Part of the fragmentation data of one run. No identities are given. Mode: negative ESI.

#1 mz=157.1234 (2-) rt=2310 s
54.3007,1
55.0353,1
55.3261,2
59.0132,4
62.0000,1
65.9569,1
71.6554,2
72.0652,1
75.0084,8
75.8489,1
80.0756,1
81.5381,1
82.9762,1
83.3615,2
86.5659,2
91.6315,2
91.6341,4
97.0658,10
109.9282,2
111.9696,2
113.0609,3
113.0972,7
129.4969,2
139.0764,4
146.0189,2
152.6087,2
157.1235,100
164.9089,2

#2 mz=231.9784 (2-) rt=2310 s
59.0133,100
187.9890,7

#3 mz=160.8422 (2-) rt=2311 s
160.8422,100
160.8926,2
160.9141,1

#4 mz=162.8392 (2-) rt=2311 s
119.0502,1
162.8393,100

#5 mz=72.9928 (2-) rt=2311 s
52.0054,1
53.1944,1
54.6314,1
54.7659,1
58.3332,1
60.8509,1
62.4455,1
65.9676,1
68.3568,1
72.9928,100
76.2324,1
77.2249,1
78.6186,1

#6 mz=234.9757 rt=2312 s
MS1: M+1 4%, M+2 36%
59.0133,100
131.9728,10
175.9627,6

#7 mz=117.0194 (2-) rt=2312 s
59.0133,4
73.0291,100
99.0088,11
117.0194,27

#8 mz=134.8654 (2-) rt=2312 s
76.9697,1
91.0552,1
91.6326,1
107.0500,1
125.5470,1
134.8655,100

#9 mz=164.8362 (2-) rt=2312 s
55.9026,1
57.4012,1
67.6458,1
83.4705,1
84.5460,1
88.6279,1
93.0344,1
95.1525,1
123.6166,1
135.4545,1
164.8362,100
169.4369,1

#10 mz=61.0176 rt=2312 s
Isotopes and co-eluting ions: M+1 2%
60.9881,8
60.9926,4
61.0176,100

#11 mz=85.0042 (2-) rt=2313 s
57.9928,10
61.9928,1
63.8092,1
64.6858,2
69.0218,1
75.6678,1
76.4954,1
78.1854,1
79.4563,2
85.0042,100
93.7083,1

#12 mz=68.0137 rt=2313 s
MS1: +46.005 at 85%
50.0030,50
68.0138,100

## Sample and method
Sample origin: Mus musculus
Acquired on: Thermo Exactive Plus Orbitrap
Study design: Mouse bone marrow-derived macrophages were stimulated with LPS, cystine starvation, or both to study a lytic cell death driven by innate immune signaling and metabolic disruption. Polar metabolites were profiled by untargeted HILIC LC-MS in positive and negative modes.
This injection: time: 9 h; material: bone marrow-derived macrophages; method: HILIC, negative mode; treatment: cystine starvation plus LPS; genotype: wild type
Data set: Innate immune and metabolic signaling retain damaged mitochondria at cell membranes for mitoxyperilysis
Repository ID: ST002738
